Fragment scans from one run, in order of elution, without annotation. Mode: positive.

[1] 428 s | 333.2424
[160.9742, 0.102], [238.9235, 0.106], [250.9259, 0.083], [252.0842, 0.136], [261.8834, 0.079],
[266.9501, 0.076], [285.9238, 0.106], [289.9301, 0.091], [307.9322, 0.076], [312.8650, 0.098],
[313.1337, 0.106], [315.2560, 0.091], [320.8917, 0.076], [333.2419, 1.000]

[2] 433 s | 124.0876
[80.0154, 0.221], [81.0560, 0.189], [102.0200, 0.389], [121.0099, 0.410], [124.0852, 1.000]

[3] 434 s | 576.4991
[119.0826, 0.061], [188.1195, 0.038], [203.1403, 0.066], [219.1773, 0.377], [259.1681, 0.050],
[298.3113, 0.325], [299.3080, 0.046], [382.8607, 0.038], [391.7183, 0.042], [469.9288, 0.050],
[547.2823, 0.059], [574.4504, 0.055], [574.4929, 0.041], [576.5021, 1.000]

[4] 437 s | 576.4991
[81.0722, 0.051], [95.0043, 0.044], [121.1050, 0.065], [219.1765, 0.397], [220.1760, 0.135],
[234.9270, 0.046], [298.2768, 0.048], [298.3129, 0.432], [299.3156, 0.139], [438.2166, 0.053],
[466.8698, 0.048], [478.8866, 0.041], [532.2291, 0.041], [576.5017, 1.000]

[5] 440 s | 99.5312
[88.0247, 0.213], [96.0097, 0.254], [97.0082, 0.828], [97.0277, 0.287], [98.0093, 1.000]

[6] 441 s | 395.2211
[130.9990, 0.271], [174.9892, 0.221], [175.0125, 0.233], [189.0093, 0.337], [191.0184, 0.256],
[203.0241, 0.283], [213.0465, 0.225], [310.1600, 0.225], [349.1922, 0.360], [351.1785, 0.384],
[367.2000, 1.000], [369.1960, 0.202], [372.2067, 0.357], [392.2333, 0.202]

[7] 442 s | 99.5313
[83.0492, 0.087], [88.0052, 0.115], [88.0218, 0.142], [97.0088, 1.000], [97.8828, 0.069],
[98.0100, 0.326]

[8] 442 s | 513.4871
[81.0696, 0.085], [95.0882, 0.092], [97.1029, 0.053], [109.0845, 0.053], [123.1182, 0.075],
[239.2386, 1.000], [240.2431, 0.097], [257.2480, 0.679], [258.2497, 0.059], [275.2576, 0.199],
[282.2310, 0.076], [413.1270, 0.101], [431.1472, 0.091], [510.3979, 0.095]

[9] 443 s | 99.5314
[78.9988, 0.512], [83.9949, 0.651], [88.0058, 0.721], [88.0233, 0.767], [90.9459, 0.465],
[92.9455, 0.604], [96.0073, 0.767], [97.0107, 1.000], [98.0099, 0.837]

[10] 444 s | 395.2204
[173.0134, 0.207], [174.9904, 0.335], [176.9899, 0.211], [187.0218, 0.220], [189.0069, 0.427],
[190.0091, 0.198], [191.0058, 0.225], [205.0192, 0.189], [331.1758, 0.379], [349.1889, 0.247],
[367.2027, 1.000], [369.1909, 0.198], [374.1887, 0.366], [393.2856, 0.181]

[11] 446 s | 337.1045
[112.9892, 0.059], [159.1412, 0.071], [258.8606, 0.059], [303.2386, 0.222], [303.7505, 0.069],
[308.9529, 0.075], [310.8647, 0.098], [313.2087, 0.059], [331.2204, 0.425], [332.2132, 0.091],
[333.2179, 0.065], [335.1957, 0.065], [335.2389, 0.110], [337.1066, 1.000]

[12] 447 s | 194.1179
[123.1148, 0.084], [126.9743, 0.062], [135.0490, 0.156], [137.9610, 0.059], [138.0830, 0.093],
[144.9856, 0.087], [154.9675, 0.053], [169.9866, 0.056], [194.1199, 1.000]

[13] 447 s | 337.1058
[133.0360, 0.132], [235.2392, 0.077], [239.2450, 0.086], [257.2496, 0.072], [294.2301, 0.163],
[303.2419, 0.080], [304.1854, 0.077], [313.2122, 0.252], [313.8639, 0.075], [322.2101, 0.103],
[324.2550, 0.080], [326.9057, 0.072], [331.2176, 0.404], [337.1029, 1.000]

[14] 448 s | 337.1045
[151.0151, 0.049], [203.8670, 0.045], [230.8595, 0.071], [257.2446, 0.037], [278.8219, 0.042],
[303.1013, 0.039], [303.7371, 0.037], [313.2025, 0.060], [321.1476, 0.048], [331.2154, 0.317],
[331.9668, 0.049], [332.2239, 0.040], [335.2221, 0.082], [337.1049, 1.000]

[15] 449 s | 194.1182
[105.0289, 0.070], [133.9312, 0.078], [134.0701, 0.086], [135.0423, 0.123], [149.0156, 0.103],
[166.0088, 0.136], [167.0784, 0.107], [169.9465, 0.066], [170.9840, 0.156], [172.9425, 0.070],
[188.9827, 0.074], [194.1195, 1.000]

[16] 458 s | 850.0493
[245.9473, 0.088], [313.2119, 0.076], [319.9313, 0.086], [354.2028, 0.068], [399.2710, 0.076],
[543.9553, 0.086], [563.9862, 0.116], [586.1725, 0.066], [655.9753, 0.088], [675.9833, 0.136],
[808.0027, 1.000], [808.9899, 0.132], [846.6987, 0.084], [850.0521, 0.561]

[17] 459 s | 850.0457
[175.9917, 0.088], [295.0115, 0.068], [449.9404, 0.068], [471.0515, 0.092], [543.9466, 0.068],
[552.7686, 0.066], [583.9662, 0.109], [586.0694, 0.066], [675.9783, 0.107], [693.9904, 0.079],
[807.9993, 1.000], [809.0068, 0.140], [811.0458, 0.070], [850.0488, 0.337]

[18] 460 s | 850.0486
[180.9797, 0.067], [217.0120, 0.061], [245.9338, 0.110], [317.9444, 0.061], [339.2250, 0.065],
[429.9366, 0.099], [543.9515, 0.063], [563.9623, 0.071], [675.9849, 0.123], [732.9838, 0.061],
[807.9180, 0.063], [808.0009, 1.000], [809.0068, 0.221], [850.0452, 0.388]

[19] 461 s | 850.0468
[125.0026, 0.043], [319.9363, 0.050], [452.7543, 0.047], [460.9983, 0.052], [558.5712, 0.047],
[583.9795, 0.062], [675.9769, 0.127], [693.9907, 0.059], [732.5308, 0.051], [807.5600, 0.061],
[807.8548, 0.044], [807.9997, 1.000], [809.0032, 0.199], [850.0468, 0.519]

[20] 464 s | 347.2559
[84.9557, 0.093], [136.0616, 0.211], [160.8609, 0.122], [176.9599, 0.111], [217.8570, 0.089],
[255.0467, 0.085], [267.8280, 0.096], [288.1857, 0.081], [305.0154, 0.115], [306.9740, 0.081],
[310.9124, 0.126], [332.8512, 0.133], [332.9219, 0.085], [347.2541, 1.000]

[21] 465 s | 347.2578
[128.0052, 0.093], [133.0843, 0.121], [161.0964, 0.075], [176.9866, 0.104], [177.9540, 0.075],
[198.9463, 0.118], [227.0875, 0.096], [305.8326, 0.071], [306.2457, 0.146], [307.0937, 0.086],
[321.9283, 0.086], [327.2681, 0.086], [342.8573, 0.121], [347.2553, 1.000]

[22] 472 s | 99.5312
[88.0217, 0.149], [90.5077, 0.127], [92.2757, 0.100], [97.0093, 1.000], [97.5129, 0.149],
[98.0135, 0.145]

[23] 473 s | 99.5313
[76.9309, 0.202], [79.0186, 0.254], [87.9964, 0.263], [88.0263, 0.342], [92.9467, 0.438],
[96.0109, 0.211], [97.0111, 1.000], [97.1087, 0.246], [97.9493, 0.158], [97.9935, 0.202]

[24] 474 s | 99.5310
[88.0058, 0.061], [88.0251, 0.265], [92.9484, 0.137], [97.0102, 1.000], [97.0357, 0.093],
[98.0105, 0.099]

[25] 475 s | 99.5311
[88.0046, 0.777], [92.9473, 0.314], [96.0121, 0.189], [97.0081, 1.000], [97.0267, 0.154],
[98.0061, 0.149]

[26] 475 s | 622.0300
[203.1098, 0.032], [243.9440, 0.032], [245.9425, 0.038], [247.9287, 0.040], [289.9471, 0.042],
[290.9318, 0.038], [331.9562, 0.047], [351.9595, 0.034], [413.9885, 0.036], [455.9854, 0.041],
[475.9928, 0.059], [540.0162, 0.091], [619.3639, 0.078], [622.0325, 1.000]

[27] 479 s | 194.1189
[135.0480, 0.139], [167.0693, 0.054], [169.9584, 0.073], [183.0195, 0.054], [194.1150, 1.000]

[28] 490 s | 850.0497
[126.0544, 0.053], [228.9148, 0.063], [359.9453, 0.060], [411.9283, 0.058], [431.9474, 0.091],
[502.9502, 0.050], [543.9666, 0.067], [655.9875, 0.077], [675.9784, 0.292], [808.0042, 1.000],
[808.1015, 0.079], [809.0074, 0.249], [846.5735, 0.053], [850.0388, 0.394]

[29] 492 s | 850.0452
[173.0844, 0.060], [183.0231, 0.063], [245.9260, 0.075], [449.7069, 0.058], [471.9570, 0.073],
[583.9879, 0.073], [675.9949, 0.130], [808.0001, 1.000], [808.9992, 0.193], [810.0131, 0.090],
[826.8903, 0.080], [846.5408, 0.075], [847.6057, 0.060], [850.0510, 0.557]

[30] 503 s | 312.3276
[82.9439, 0.055], [88.0768, 0.055], [154.9379, 0.067], [208.9391, 0.080], [213.1642, 0.055],
[249.9452, 0.060], [264.9870, 0.064], [270.2821, 0.276], [279.1696, 0.250], [280.1579, 0.055],
[283.0352, 0.074], [290.0648, 0.062], [310.2243, 0.078], [312.3286, 1.000]

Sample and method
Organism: Mus musculus
Acquired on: Bruker impact HD (Q-TOF)
Preparation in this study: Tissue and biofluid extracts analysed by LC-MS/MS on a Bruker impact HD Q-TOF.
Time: embryonic day 17.5
Treatment: saline (vehicle control)
Material: maternal brain
Data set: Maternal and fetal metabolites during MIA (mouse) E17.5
